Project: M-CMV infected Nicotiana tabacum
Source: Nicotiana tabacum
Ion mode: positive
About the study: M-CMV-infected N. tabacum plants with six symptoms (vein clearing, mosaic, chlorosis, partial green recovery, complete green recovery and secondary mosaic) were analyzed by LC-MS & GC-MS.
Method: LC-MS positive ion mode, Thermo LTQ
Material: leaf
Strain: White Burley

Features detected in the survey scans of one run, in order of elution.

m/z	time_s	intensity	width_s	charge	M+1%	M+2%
589.8	160	1.7e4	4	-	-	-
382.4	160	1.7e4	3	-	-	-
448.1	160	1.6e4	4	-	-	-
568.7	160	1.5e4	2	-	-	-
598.5	160	1.5e4	3	-	-	-
320.2	160	1.5e4	3	-	-	-
459.3	160	1.3e4	3	-	-	-
607.2	160	5.1e4	2	1	40	-
622.2	160	5.0e4	1	-	-	-
258.2	160	3.7e4	4	-	-	-
596.5	160	3.2e4	3	-	-	-
257.4	160	3.0e4	3	-	-	-
774.7	160	2.6e4	2	-	-	-
110.1	160	1.7e4	1	-	-	-
696.2	160	1.6e4	4	-	-	-
454.3	160	1.5e4	2	-	-	-
611.4	160	1.5e4	4	1	57	-
206.2	160	4.1e4	3	-	-	-
384.3	160	4.0e4	2	-	-	-
316.1	160	2.7e4	4	-	-	-
319.1	160	2.1e4	2	-	-	-
366.4	160	2.0e4	6	-	-	-
595.3	160	2.0e4	4	-	-	-
417.2	160	1.3e4	2	-	-	-
288.2	161	4.2e4	9	-	-	-
183.2	161	3.0e4	4	-	-	-
453.2	161	2.8e4	2	-	-	-
373.3	161	2.6e4	5	-	-	-
373.6	161	3.6e4	5	1	41	-
229.2	161	1.8e4	5	-	-	-
380.2	161	1.7e4	3	-	-	-
270.3	161	1.7e4	5	-	-	-
405.5	161	1.7e4	2	-	-	-
150.1	162	5.8e4	9	-	-	-
191.1	162	2.9e4	3	-	-	-
211.3	162	1.5e4	4	-	-	-
174.1	162	4.2e4	2	-	-	-
176.1	162	2.0e4	5	-	-	-
702.2	162	2.3e4	3	1	59	-
726.5	162	2.2e4	5	-	-	-
312.3	162	1.6e4	3	-	-	-
178.1	162	1.5e4	5	-	-	-
246.2	162	1.5e4	7	-	-	-
707.4	162	1.4e4	2	-	-	-
295.4	163	4.3e4	7	-	-	-
85.1	163	2.4e4	6	-	-	-
195.1	163	4.3e4	5	-	-	-
334.3	163	4.2e4	2	1	31	-
499.0	163	4.1e4	2	-	-	-
333.1	163	3.9e4	2	-	-	-
363.2	163	3.0e4	3	-	-	-
484.0	163	2.9e4	7	-	-	-
119.0	163	2.0e4	6	-	-	-
343.6	163	1.6e4	3	-	-	-
465.4	163	1.4e4	4	-	-	-
762.5	164	5.3e4	2	1	28	13
358.2	164	3.4e4	2	-	-	-
114.1	164	2.7e4	6	-	-	-
725.4	164	2.0e4	5	-	-	-
713.6	164	2.0e4	2	-	-	-
138.1	164	1.6e4	7	-	-	-
414.3	164	1.4e4	2	-	-	-
357.4	164	4.7e4	2	-	-	-
245.3	164	3.8e4	2	-	-	-
190.1	164	3.5e4	4	-	-	-
152.1	164	3.4e4	7	-	-	-
265.2	164	2.6e4	2	-	-	-
290.2	164	2.5e4	3	-	-	-
483.8	164	2.3e4	4	-	-	-
457.4	164	1.9e4	2	-	-	-
227.1	164	1.9e4	3	-	-	-
155.1	164	1.6e4	7	-	-	-
349.3	164	1.6e4	3	-	-	-
318.3	164	1.5e4	6	-	-	-
212.2	165	3.8e4	3	-	-	-
348.3	165	3.6e4	2	-	-	-
440.2	165	2.9e4	2	-	-	-
441.3	165	1.9e4	5	-	-	-
436.4	165	1.8e4	2	-	-	-
505.4	165	1.6e4	6	-	-	-
404.3	165	1.5e4	3	-	-	-
210.1	165	2.8e4	6	-	-	-
266.2	165	2.6e4	6	-	-	-
468.3	165	2.3e4	2	1	46	-
346.5	165	1.6e4	3	-	-	-
329.2	165	1.4e4	2	-	-	-
236.1	165	5.1e4	4	-	-	-
295.9	165	4.4e4	3	-	-	-
302.2	165	2.6e4	3	-	-	-
298.0	165	2.3e4	2	-	-	-
326.1	166	7.2e4	2	1	29	-
325.6	166	2.6e4	3	-	-	-
508.1	167	5.7e4	2	1	38	-
231.0	167	5.1e4	2	-	-	-
477.3	167	3.4e4	3	-	-	-
510.2	167	2.5e4	3	-	-	-
351.2	167	2.1e4	2	-	-	-
423.1	167	2.1e4	2	-	-	-
284.1	167	2.0e4	4	-	-	-
385.3	167	2.0e4	3	-	-	-
498.1	167	1.7e4	3	-	-	-
425.3	167	1.4e4	4	-	-	-
851.8	167	6.5e4	2	-	-	-
82.8	167	5.1e4	5	-	-	-
274.3	167	4.8e4	2	-	-	-
479.9	167	4.7e4	3	1	27	-
419.2	167	3.8e4	3	-	-	-
230.1	167	3.3e4	3	-	-	-
350.5	167	3.1e4	3	-	-	-
589.9	167	3.0e4	2	1	43	-
376.2	167	2.8e4	5	-	-	-
500.1	167	2.2e4	4	-	-	-
618.2	167	2.1e4	2	1	47	-
386.0	167	1.8e4	2	-	-	-
485.7	167	1.7e4	2	-	-	-
596.1	167	1.6e4	2	1	46	-
717.9	167	1.5e4	3	-	-	-
855.8	167	1.4e4	3	-	-	-
854.9	167	1.4e4	2	-	-	-
658.0	167	1.4e4	4	1	61	-
377.4	167	4.6e4	2	1	30	-
486.1	167	3.3e4	2	-	-	-
303.4	167	2.5e4	5	-	-	-
476.9	167	2.4e4	3	-	-	-
656.1	167	2.2e4	2	-	-	-
652.9	167	2.2e4	2	1	66	-
384.2	167	2.2e4	3	-	-	-
488.3	167	2.1e4	4	-	-	-
421.2	167	1.7e4	3	-	-	-
496.7	167	1.7e4	2	-	-	-
610.1	167	1.6e4	3	-	-	-
416.3	167	1.6e4	3	-	-	-
489.3	167	1.5e4	4	-	-	-
466.3	167	1.4e4	3	-	-	-
607.9	167	1.4e4	4	1	63	-
373.2	167	1.4e4	2	-	-	-
460.2	167	1.3e4	5	-	-	-
117.3	167	1.3e4	4	-	-	-
224.1	168	6.8e4	3	-	-	-
260.0	168	3.0e4	3	-	-	-
462.2	168	2.0e4	4	-	-	-
583.2	168	1.8e4	2	1	42	-
564.6	168	1.7e4	3	-	-	-
503.5	168	1.5e4	6	-	-	-
379.3	168	1.5e4	4	-	-	-
282.1	168	4.9e4	2	1	28	-
339.3	168	3.7e4	3	-	-	-
437.3	168	2.9e4	3	-	-	-
194.1	168	2.8e4	4	-	-	-
374.2	168	2.5e4	4	-	-	-
340.3	168	2.2e4	3	-	-	-
352.1	168	2.0e4	3	-	-	-
396.3	168	1.6e4	5	-	-	-
321.1	169	2.4e4	4	-	-	-
358.3	169	2.0e4	2	-	-	-
330.6	169	1.7e4	3	-	-	-
353.1	169	1.7e4	4	-	-	-
427.6	169	2.2e4	5	1	34	-
487.4	169	1.4e4	6	-	-	-
375.2	169	5.3e4	2	-	-	-
184.0	169	5.0e4	4	-	-	-
411.4	169	3.9e4	2	1	33	-
438.2	169	1.7e4	2	-	-	-
489.5	169	1.7e4	2	-	-	-
175.1	169	1.6e4	5	-	-	-
656.8	169	1.6e4	2	-	-	-
335.3	169	1.5e4	2	-	-	-
410.6	169	1.4e4	2	-	-	-
266.1	170	5.5e4	2	-	-	-
317.2	170	4.5e4	2	-	-	-
174.1	170	3.2e4	5	-	-	-
615.3	170	3.0e4	2	1	29	-
160.1	170	2.1e4	25	-	-	-
271.3	170	1.8e4	4	-	-	-
295.1	170	2.7e4	5	-	-	-
318.2	170	2.0e4	3	-	-	-
310.2	170	1.4e4	4	-	-	-
258.2	171	1.9e4	4	-	-	-
473.5	171	1.4e4	4	-	-	-
257.2	171	5.3e4	2	-	-	-
496.3	171	2.1e4	2	-	-	-
465.3	171	1.6e4	2	-	-	-
259.4	171	1.4e4	3	-	-	-
469.1	171	1.4e4	3	-	-	-
380.0	172	3.1e4	2	1	30	-
332.2	172	2.2e4	3	-	-	-
434.2	172	1.9e4	8	-	-	-
328.3	172	1.8e4	4	-	-	-
334.3	172	1.6e4	4	-	-	-
333.5	172	1.5e4	4	-	-	-
364.4	172	1.4e4	8	-	-	-
245.3	172	6.7e4	2	-	-	-
340.3	172	5.7e4	2	1	32	-
339.3	172	5.1e4	2	-	-	-
162.1	172	2.6e4	12	-	-	-
362.2	172	2.3e4	2	-	-	-
260.2	172	1.7e4	7	-	-	-
578.5	172	1.7e4	16	-	-	-
742.5	172	5.2e4	3	1	41	14
85.1	172	2.6e4	11	-	-	-
564.5	172	1.8e4	5	-	-	-
356.1	172	1.5e4	3	-	-	-
293.2	173	7.1e4	2	1	34	-
195.2	173	3.9e4	11	-	-	-
286.3	173	2.6e4	6	-	-	-
302.2	173	2.0e4	9	-	-	-
403.3	173	1.6e4	2	-	-	-
316.3	173	1.5e4	3	-	-	-
361.2	173	1.4e4	2	-	-	-
178.1	173	5.7e4	2	-	-	-
295.8	173	4.9e4	11	1	34	-
105.1	173	4.3e4	14	-	-	-
248.2	173	1.9e4	4	-	-	-
368.3	173	1.9e4	3	-	-	-
314.2	173	1.8e4	4	-	-	-
420.3	174	3.1e4	4	-	-	-
209.2	174	3.0e4	6	-	-	-
227.1	174	2.6e4	3	-	-	-
484.5	174	1.5e4	3	-	-	-
179.2	174	1.9e4	9	-	-	-
311.4	174	1.3e4	6	-	-	-
256.3	175	5.5e4	3	-	-	-
166.1	175	4.8e4	6	-	-	-
416.3	175	4.6e4	2	1	35	-
705.4	175	4.0e4	3	1	42	24
317.3	175	3.9e4	2	-	-	-
506.3	175	2.9e4	2	1	39	-
326.2	175	2.8e4	3	-	-	-
446.2	175	1.7e4	3	-	-	-
576.2	175	1.6e4	7	-	-	-
220.1	175	3.5e4	3	-	-	-
284.3	175	3.4e4	2	1	31	-
440.2	175	3.2e4	3	1	32	27
276.2	175	2.4e4	2	-	-	-
281.1	175	2.2e4	4	-	-	-
446.4	175	1.6e4	4	-	-	-
226.2	175	1.5e4	9	-	-	-
215.1	176	2.4e4	4	-	-	-
239.2	176	2.4e4	6	-	-	-
240.2	176	2.2e4	6	-	-	-
410.2	176	1.4e4	2	-	-	-
445.3	176	5.2e4	3	-	-	-
423.2	176	4.1e4	3	-	-	-
183.1	177	2.8e4	11	-	-	-
505.7	177	2.5e4	6	-	-	-
582.5	177	1.7e4	2	-	-	-
552.6	177	1.4e4	3	-	-	-
360.2	177	4.4e4	2	1	26	23
404.2	177	2.8e4	2	-	-	-
359.4	177	2.0e4	9	-	-	-
146.1	177	1.8e4	10	-	-	-
354.3	177	1.6e4	2	-	-	-
583.7	177	1.5e4	3	-	-	-
262.3	177	1.5e4	3	-	-	-
399.3	178	3.1e4	2	-	-	-
536.2	178	1.6e4	3	-	-	-
124.0	178	7.0e4	14	1	17	-
270.2	178	3.0e4	7	-	-	-
272.2	178	2.6e4	6	-	-	-
400.4	178	1.9e4	6	-	-	-
758.6	178	1.5e4	2	-	-	-
251.2	178	1.3e4	2	-	-	-
426.1	179	2.7e4	2	-	-	-
338.3	179	1.5e4	4	-	-	-
431.3	179	2.6e4	3	-	-	-
375.2	179	2.5e4	3	-	-	-
524.5	179	1.7e4	3	-	-	-
275.3	179	4.2e4	2	-	-	-
238.3	179	3.8e4	2	-	-	-
277.4	179	2.7e4	4	-	-	-
587.9	179	1.9e4	2	1	55	-
482.3	179	1.8e4	2	-	-	-
575.9	179	1.7e4	8	-	-	-
573.5	179	1.6e4	2	-	-	-
231.3	180	7.3e4	2	-	-	-
523.0	180	4.8e4	2	-	-	-
319.0	180	3.4e4	2	-	-	-
316.9	180	3.3e4	2	-	-	-
277.0	180	2.9e4	4	-	-	-
374.3	180	2.6e4	2	-	-	-
473.4	180	2.6e4	2	-	-	-
627.1	180	2.4e4	2	-	-	-
315.2	180	1.9e4	2	-	-	-
787.0	180	1.8e4	2	1	64	-
419.0	180	1.8e4	2	-	-	-
785.1	180	1.5e4	2	1	70	-
532.0	180	1.4e4	3	-	-	-
521.9	180	5.9e4	2	-	-	-
486.0	180	2.9e4	2	-	-	-
629.2	180	2.3e4	3	-	-	-
351.3	180	1.8e4	3	-	-	-
566.4	180	1.4e4	4	-	-	-
572.1	180	1.4e4	2	-	-	-
462.6	180	1.3e4	5	-	-	-
629.9	181	5.1e4	2	-	-	-
632.0	181	4.3e4	1	1	24	-
212.2	181	3.5e4	5	-	-	-
346.1	181	3.0e4	2	-	-	-
521.3	181	2.6e4	3	-	-	-
568.1	181	1.7e4	2	-	-	-
510.9	181	1.6e4	3	-	-	-
387.1	181	6.3e4	2	-	-	-
580.5	181	5.4e4	3	1	40	-
409.3	181	4.8e4	2	1	25	-
188.1	181	4.0e4	5	-	-	-
442.0	181	1.7e4	2	-	-	-
464.4	181	1.6e4	2	-	-	-
216.1	181	4.1e4	2	-	-	-
404.2	181	2.7e4	2	-	-	-
413.4	181	2.3e4	4	-	-	-
441.3	181	1.8e4	2	-	-	-
299.2	181	1.4e4	4	-	-	-
391.3	182	6.9e4	3	1	33	18
215.0	182	5.6e4	2	-	-	-
415.1	182	5.0e4	2	-	-	-
762.5	182	2.8e4	8	1	52	-
416.1	182	2.6e4	2	1	41	-
220.2	182	2.6e4	2	-	-	-
553.3	182	1.6e4	2	-	-	-
394.1	182	1.5e4	3	-	-	-
554.2	182	1.5e4	3	-	-	-
583.5	182	1.3e4	6	-	-	-
142.0	182	5.2e4	2	-	-	-
414.0	182	4.4e4	2	-	-	-
313.3	182	3.0e4	3	-	-	-
519.2	182	2.6e4	2	1	46	-
143.1	182	1.7e4	12	-	-	-
308.2	182	1.4e4	3	-	-	-
309.3	182	1.4e4	3	-	-	-
403.2	182	1.3e4	3	-	-	-
389.3	183	3.3e4	3	-	-	-
714.6	183	2.3e4	2	1	44	-
606.1	183	2.1e4	1	-	-	-
454.4	183	1.8e4	2	1	44	-
405.2	183	1.7e4	8	-	-	-
447.4	183	1.6e4	3	-	-	-
446.5	183	1.4e4	3	-	-	-
500.1	183	1.4e4	3	-	-	-
368.3	183	1.4e4	2	-	-	-
564.5	183	1.4e4	3	1	42	-
411.3	183	7.0e4	2	1	32	-
209.2	183	2.9e4	3	-	-	-
489.5	183	2.7e4	3	1	40	-
260.2	183	2.6e4	3	-	-	-
324.3	183	1.9e4	4	-	-	-
114.1	183	1.8e4	25	-	-	-
536.1	183	1.5e4	7	-	-	-
330.4	183	2.7e4	2	-	-	-
157.1	183	1.8e4	11	-	-	-
352.4	183	1.4e4	9	-	-	-
358.3	183	1.3e4	4	-	-	-
505.4	184	1.8e4	8	-	-	-
226.2	184	1.4e4	10	-	-	-
138.1	184	4.4e4	2	-	-	-
443.4	184	4.4e4	2	-	-	-
375.2	184	3.6e4	2	-	-	-
258.2	184	3.2e4	3	-	-	-
300.2	184	1.6e4	8	-	-	-
145.1	185	2.4e4	11	-	-	-
307.2	185	1.3e4	3	-	-	-
294.3	186	2.0e4	8	-	-	-
318.3	186	1.6e4	3	-	-	-
540.2	186	1.4e4	3	1	48	-
495.3	186	1.3e4	9	-	-	-
401.1	186	6.0e4	7	1	29	-
496.4	186	3.7e4	3	-	-	-
497.5	186	2.4e4	3	1	42	-
286.4	186	2.3e4	5	-	-	-
666.7	186	1.7e4	4	-	-	-
552.4	187	2.4e4	4	-	-	-
400.3	187	1.8e4	7	-	-	-
86.3	187	1.8e4	16	-	-	-
223.2	187	1.8e4	7	-	-	-
266.1	187	5.1e4	2	-	-	-
736.0	187	2.7e4	3	-	-	-
462.2	187	1.6e4	3	-	-	-
271.2	187	1.6e4	4	-	-	-
290.3	188	4.3e4	3	1	23	-
235.0	188	2.8e4	2	-	-	-
669.5	188	1.7e4	2	-	-	-
668.8	188	1.4e4	5	-	-	-
445.5	188	1.3e4	8	-	-	-
768.1	188	1.3e4	2	-	-	-
423.3	188	4.6e4	2	-	-	-
347.3	188	2.4e4	2	-	-	-
418.2	188	2.4e4	3	1	39	-
233.1	188	1.5e4	10	-	-	-
346.3	188	4.5e4	2	-	-	-
596.4	188	2.1e4	4	1	29	-
315.3	188	1.8e4	3	-	-	-
616.5	188	1.7e4	13	1	48	-
519.2	188	1.6e4	3	-	-	-
292.3	188	1.4e4	8	-	-	-
442.3	189	2.2e4	2	-	-	-
158.2	189	2.2e4	3	-	-	-
443.4	189	1.5e4	3	-	-	-
257.2	189	2.7e4	2	-	-	-
340.2	189	2.7e4	2	1	31	-
486.9	189	1.8e4	8	-	-	-
503.2	189	1.6e4	12	1	38	-
